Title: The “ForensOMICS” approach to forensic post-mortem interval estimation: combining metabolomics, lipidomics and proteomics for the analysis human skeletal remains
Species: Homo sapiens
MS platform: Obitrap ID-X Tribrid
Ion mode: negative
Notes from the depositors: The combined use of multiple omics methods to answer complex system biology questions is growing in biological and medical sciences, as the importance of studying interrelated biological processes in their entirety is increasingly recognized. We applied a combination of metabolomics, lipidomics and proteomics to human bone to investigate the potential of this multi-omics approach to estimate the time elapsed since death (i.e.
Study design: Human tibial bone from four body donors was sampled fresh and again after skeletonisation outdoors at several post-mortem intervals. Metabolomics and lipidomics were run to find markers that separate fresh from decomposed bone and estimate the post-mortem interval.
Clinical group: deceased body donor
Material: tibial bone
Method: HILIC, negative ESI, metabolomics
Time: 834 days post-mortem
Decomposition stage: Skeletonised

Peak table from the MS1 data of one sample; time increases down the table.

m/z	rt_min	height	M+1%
491.248	3.86	3.8e4	38
721.510	3.86	3.5e4	-
473.361	3.88	3.8e4	-
576.342	3.89	1.4e5	-
1073.605	3.89	1.1e5	-
748.520	3.89	1.0e5	-
761.540	3.89	8.5e4	-
1083.633	3.89	7.8e4	65
1075.609	3.89	7.2e4	55
1047.861	3.89	6.5e4	-
1099.620	3.89	4.8e4	-
549.323	3.89	4.1e4	-
431.253	3.90	2.0e5	23
461.300	3.90	1.7e5	33
558.287	3.90	1.1e5	46
382.273	3.90	9.0e4	27
442.239	3.90	8.9e4	35
663.502	3.90	7.5e4	-
434.281	3.90	5.0e4	-
566.245	3.91	1.6e5	30
452.268	3.91	1.5e5	26
517.341	3.91	5.9e4	53
482.250	3.91	5.5e4	38
528.240	3.91	5.1e4	41
512.297	3.91	4.8e4	-
483.325	3.91	4.1e4	-
787.664	3.91	3.5e4	-
484.378	3.92	8.2e4	30
547.315	3.92	7.8e4	42
1100.624	3.92	6.8e4	71
1048.865	3.92	5.5e4	-
404.234	3.92	5.1e4	-
409.367	3.92	4.4e4	32
577.345	3.92	4.3e4	-
1110.653	3.92	4.2e4	-
753.518	3.93	1.5e5	-
715.625	3.93	1.3e5	-
1050.652	3.93	1.2e5	-
774.535	3.93	1.2e5	62
1074.613	3.93	1.1e5	-
1073.877	3.93	1.1e5	66
1171.586	3.93	6.6e4	-
483.382	3.93	3.6e4	-
1054.608	3.94	1.5e5	-
750.543	3.94	1.0e5	28
564.342	3.94	1.0e5	-
568.401	3.94	8.5e4	-
689.517	3.94	6.6e4	-
682.487	3.94	5.8e4	67
551.339	3.94	4.8e4	-
570.337	3.94	4.3e4	-
1165.631	3.94	4.0e4	-
439.413	3.95	5.0e4	-
519.326	3.95	3.9e4	46
851.506	3.96	9.9e4	-
716.628	3.96	7.7e4	-
583.492	3.96	4.5e4	-
779.550	3.96	4.4e4	-
1172.590	3.96	4.2e4	54
729.501	3.96	4.0e4	-
1087.576	3.96	3.9e4	55
1049.649	3.97	1.8e5	-
1065.635	3.97	1.5e5	-
1078.622	3.97	9.1e4	83
451.339	3.97	9.0e4	-
441.356	3.97	7.2e4	-
1075.665	3.97	6.4e4	68
385.357	3.97	6.2e4	-
1175.608	3.97	6.2e4	87
661.328	3.97	6.0e4	-
569.404	3.97	4.3e4	-
565.344	3.97	4.2e4	-
768.553	3.97	4.1e4	-
754.521	3.97	4.1e4	-
537.323	3.97	4.0e4	-
1055.609	3.97	3.8e4	-
757.522	3.97	3.8e4	-
1007.671	3.97	3.6e4	59
1051.605	3.98	1.9e5	-
1066.639	3.98	1.7e5	64
1163.626	3.98	9.0e4	71
1129.617	3.98	5.8e4	66
829.711	3.98	5.4e4	55
881.528	3.98	4.4e4	-
1015.622	3.99	6.2e4	59
1105.606	3.99	5.0e4	-
457.268	4.00	7.0e4	-
644.383	4.01	1.1e5	46
561.367	4.01	5.8e4	55
662.376	4.01	5.0e4	-
515.361	4.01	3.6e4	-
646.477	4.03	1.3e5	44
867.602	4.03	5.7e4	47
669.503	4.03	3.8e4	-
423.309	4.03	1.6e5	28
368.294	4.03	9.8e4	39
661.373	4.03	7.7e4	-
670.399	4.03	4.0e4	-
499.277	4.03	3.5e4	-
616.459	4.04	8.2e4	36
1001.628	4.04	6.4e4	69
853.587	4.04	4.4e4	66
789.503	4.04	3.9e4	-
604.459	4.05	2.0e5	33
1061.878	4.05	1.6e5	75
477.320	4.05	1.0e5	41
835.507	4.05	9.5e4	55
527.362	4.05	6.1e4	40
677.517	4.06	1.9e5	45
579.496	4.06	1.7e5	46
495.336	4.06	1.6e5	41
717.468	4.06	1.3e5	36
459.325	4.06	1.0e5	42
1115.924	4.06	7.7e4	81
823.449	4.06	7.2e4	56
757.445	4.06	4.9e4	-
971.701	4.06	4.8e4	-
605.439	4.06	4.7e4	-
558.331	4.06	4.6e4	-
759.443	4.06	4.4e4	-
573.368	4.06	4.0e4	55
1087.621	4.07	8.6e4	63
562.456	4.09	1.3e5	24
1097.649	4.09	7.6e4	69
514.350	4.09	4.9e4	-
794.507	4.09	4.6e4	-
382.309	4.10	2.0e5	32
742.545	4.10	1.2e5	55
1087.893	4.10	1.1e5	76
574.326	4.10	7.0e4	37
785.459	4.10	5.1e4	47
835.611	4.10	4.7e4	-
662.839	4.10	4.5e4	-
593.393	4.10	4.2e4	41
850.467	4.10	4.2e4	-
753.549	4.10	3.8e4	-
815.517	4.12	5.2e4	52
1007.514	4.12	3.7e4	78
793.566	4.13	1.5e5	56
704.536	4.13	9.7e4	-
1141.940	4.13	6.4e4	80
521.455	4.13	4.7e4	-
861.522	4.14	1.1e5	46
843.550	4.14	7.9e4	-
849.464	4.14	6.8e4	-
412.386	4.14	5.7e4	-
441.289	4.14	5.4e4	-
997.717	4.14	5.3e4	58
783.460	4.14	5.2e4	-
1053.518	4.14	4.6e4	-
1055.517	4.14	4.5e4	68
761.540	4.15	4.8e4	-
790.557	4.17	8.1e4	-
1167.956	4.17	4.8e4	114
844.553	4.17	4.1e4	-
549.367	4.17	4.0e4	49
1135.665	4.17	3.9e4	97
764.531	4.17	3.6e4	-
411.382	4.18	1.7e5	-
995.671	4.18	1.4e5	45
441.107	4.18	7.2e4	-
1003.622	4.18	4.6e4	96
1169.685	4.19	1.8e5	63
368.294	4.19	1.4e5	31
1015.836	4.19	8.4e4	59
1038.678	4.19	6.1e4	76
505.330	4.19	5.0e4	-
1163.612	4.19	4.7e4	70
1054.639	4.19	4.3e4	90
1089.675	4.19	4.3e4	-
588.464	4.19	4.1e4	-
656.882	4.19	3.8e4	-
467.303	4.19	3.6e4	-
547.352	4.19	3.6e4	-
1039.608	4.20	1.5e5	61
531.487	4.20	1.1e5	33
985.642	4.20	7.0e4	61
1076.660	4.20	4.7e4	-
1103.600	4.20	1.2e5	73
1065.635	4.20	1.1e5	97
1149.590	4.20	8.0e4	88
989.606	4.21	1.7e5	60
804.194	4.21	1.6e5	-
805.192	4.21	1.3e5	45
382.273	4.21	8.7e4	33
495.367	4.21	7.1e4	37
1078.619	4.21	4.3e4	-
1117.616	4.21	3.8e4	-
1171.586	4.21	3.5e4	86
803.193	4.22	1.9e5	-
775.556	4.22	1.2e5	-
1075.657	4.22	7.3e4	-
707.507	4.22	6.4e4	-
1155.957	4.22	5.1e4	76
1080.651	4.22	4.2e4	41
411.219	4.22	4.1e4	-
425.398	4.22	3.7e4	-
975.680	4.22	3.6e4	-
610.502	4.23	4.6e4	49
820.183	4.23	4.5e4	-
1131.954	4.23	3.8e4	-
1075.893	4.24	9.5e4	77
1151.700	4.24	6.7e4	82
521.419	4.24	4.7e4	-
765.530	4.24	4.4e4	-
821.183	4.24	3.9e4	71
1003.835	4.25	1.2e5	67
867.602	4.25	6.8e4	50
1030.854	4.25	3.9e4	-
849.523	4.26	1.3e5	45
771.461	4.26	6.1e4	-
985.715	4.26	6.0e4	64
803.518	4.26	5.3e4	40
497.352	4.26	4.7e4	-
845.562	4.26	3.9e4	-
837.465	4.27	9.5e4	68
547.315	4.27	5.6e4	-
903.606	4.27	5.3e4	-
773.458	4.27	5.3e4	-
648.492	4.28	4.2e4	-
1029.851	4.29	7.3e4	-
642.475	4.29	3.7e4	-
541.481	4.30	8.6e4	31
503.326	4.30	4.4e4	-
1101.909	4.31	7.4e4	-
531.437	4.32	7.0e4	41
783.555	4.32	6.7e4	-
767.567	4.32	3.5e4	-
829.533	4.32	4.8e4	-
797.476	4.33	5.7e4	64
1115.925	4.33	3.5e4	60
807.581	4.35	1.9e5	60
588.464	4.35	7.5e4	34
1011.731	4.35	6.0e4	57
1102.912	4.35	5.5e4	56
875.538	4.36	1.4e5	50
618.474	4.36	1.3e5	39
857.564	4.36	9.0e4	64
485.398	4.36	8.2e4	42
863.479	4.36	8.1e4	69
723.525	4.36	7.9e4	40
473.351	4.36	5.4e4	-
929.622	4.36	4.8e4	48
871.580	4.36	3.7e4	-
713.496	4.36	3.7e4	-
529.341	4.36	3.5e4	44
398.370	4.36	4.1e4	-
889.533	4.36	3.9e4	67
382.273	4.37	1.0e5	26
489.429	4.37	4.3e4	43
545.503	4.38	4.1e4	47
561.367	4.39	4.0e4	-
756.560	4.40	4.7e4	50
515.362	4.40	4.1e4	-
1035.630	4.40	3.5e4	-
507.367	4.41	1.5e5	31
991.774	4.41	5.8e4	71
1025.604	4.41	4.5e4	69
1075.651	4.44	1.1e5	65
459.325	4.44	9.6e4	27
1079.651	4.44	7.8e4	81
1089.679	4.44	4.6e4	-
551.465	4.44	3.7e4	-
397.366	4.45	1.7e5	-
1053.633	4.45	7.2e4	55
440.289	4.45	5.6e4	-
904.551	4.45	4.4e4	-
1065.635	4.46	1.4e5	65
377.293	4.46	1.0e5	21
1092.652	4.46	3.5e4	-
394.309	4.46	3.5e4	-
665.496	4.47	1.4e5	53
539.466	4.49	5.5e4	39
487.331	4.49	4.7e4	-
1033.784	4.50	6.0e4	60
726.384	4.50	6.0e4	-
1063.652	4.50	4.3e4	49
580.470	4.51	5.4e4	-
556.467	4.51	4.4e4	34
536.502	4.52	1.3e5	39
653.454	4.54	5.3e4	-
403.310	4.55	4.3e4	38
789.571	4.57	1.6e5	54
851.517	4.57	1.1e5	68
779.543	4.57	1.0e5	-
903.548	4.57	6.6e4	-
805.526	4.57	5.8e4	-
806.562	4.57	3.7e4	-
727.511	4.58	1.5e5	49
593.403	4.58	4.6e4	-
617.489	4.58	3.9e4	50
446.261	4.58	3.5e4	-
717.487	4.60	5.9e4	47
1136.707	4.60	3.6e4	-
649.500	4.61	1.3e5	43
579.497	4.62	1.4e5	43
785.474	4.62	3.7e4	-
1039.619	4.62	9.2e4	63
1123.665	4.62	7.2e4	78
773.375	4.62	5.9e4	-
1135.703	4.62	4.7e4	-
509.430	4.62	4.3e4	-
505.330	4.63	2.0e5	37
1113.636	4.63	1.1e5	75
619.307	4.63	1.1e5	44
559.518	4.63	8.6e4	-
401.923	4.63	3.5e4	-
1036.705	4.64	5.9e4	38
473.361	4.64	5.6e4	32
580.528	4.64	3.8e4	-
1026.677	4.64	3.6e4	-
562.518	4.65	7.9e4	-
522.320	4.65	5.6e4	51
1027.674	4.65	4.1e4	43
605.334	4.66	4.5e4	-
1035.703	4.67	9.0e4	-
560.521	4.67	3.5e4	-
1025.674	4.68	5.8e4	-
1009.686	4.68	3.6e4	-
412.121	4.69	7.4e4	-
602.480	4.69	5.6e4	-
496.302	4.71	5.2e4	19
445.305	4.72	1.7e5	33
418.286	4.72	7.3e4	26
542.292	4.72	7.3e4	48
1106.671	4.74	6.1e4	71
742.507	4.74	4.2e4	-
1063.662	4.75	1.8e5	68
1177.641	4.75	9.1e4	93
517.298	4.75	6.7e4	-
461.304	4.75	4.6e4	44
1089.680	4.76	1.2e5	87
597.409	4.76	9.8e4	43
614.399	4.76	7.2e4	40
560.347	4.76	6.4e4	-
715.489	4.76	5.1e4	57
605.439	4.76	4.7e4	41
711.386	4.76	4.7e4	55
497.351	4.76	4.6e4	40
865.532	4.80	1.7e5	69
819.543	4.80	8.1e4	43
1119.716	4.80	6.4e4	74
1082.743	4.80	5.0e4	-
871.650	4.80	3.5e4	51
768.546	4.82	1.9e5	71
684.338	4.82	3.8e4	-
1128.749	4.82	3.8e4	65
1118.720	4.83	5.4e4	-
563.521	4.83	3.5e4	-
845.558	4.85	1.1e5	50
772.374	4.85	1.0e5	-
730.327	4.85	6.1e4	45
816.582	4.85	4.7e4	47
794.561	4.86	1.1e5	47
1128.654	4.86	1.1e5	94
461.361	4.86	1.0e5	43
1137.680	4.86	8.7e4	106
582.507	4.86	3.5e4	-
947.665	4.87	7.3e4	79
974.684	4.88	8.4e4	71
957.694	4.88	7.2e4	71
1000.699	4.88	5.5e4	50
984.712	4.88	4.4e4	-
467.303	4.88	4.3e4	31
983.710	4.88	4.3e4	-
1127.651	4.89	1.1e5	-
806.530	4.89	9.1e4	-
501.393	4.89	7.9e4	32
973.680	4.89	3.8e4	-
740.549	4.89	3.8e4	-
776.550	4.90	9.3e4	-
1101.635	4.91	1.5e5	60
545.373	4.91	3.6e4	-
805.527	4.92	2.0e5	-
1111.664	4.92	9.9e4	71
717.549	4.92	8.4e4	39
807.581	4.92	4.6e4	-
510.281	4.92	4.5e4	31
459.284	4.93	1.6e5	30
721.523	4.93	1.6e5	45
646.477	4.93	9.5e4	50
558.450	4.93	5.3e4	-
784.518	4.93	4.9e4	-
432.265	4.93	4.7e4	-
412.386	4.93	4.2e4	-
802.566	4.94	1.4e5	51
575.346	4.94	5.2e4	-
556.271	4.94	5.0e4	47
1103.696	4.96	1.5e5	70
607.419	4.96	6.4e4	37
1080.639	4.98	9.6e4	-
1053.617	4.98	9.1e4	55
653.508	4.99	1.5e5	46
1120.686	4.99	5.4e4	77
466.432	4.99	4.8e4	-
693.529	5.01	4.6e4	53
1191.657	5.02	1.1e5	86
1035.702	5.03	3.6e4	61
627.129	5.04	1.4e5	40
626.534	5.04	5.5e4	45
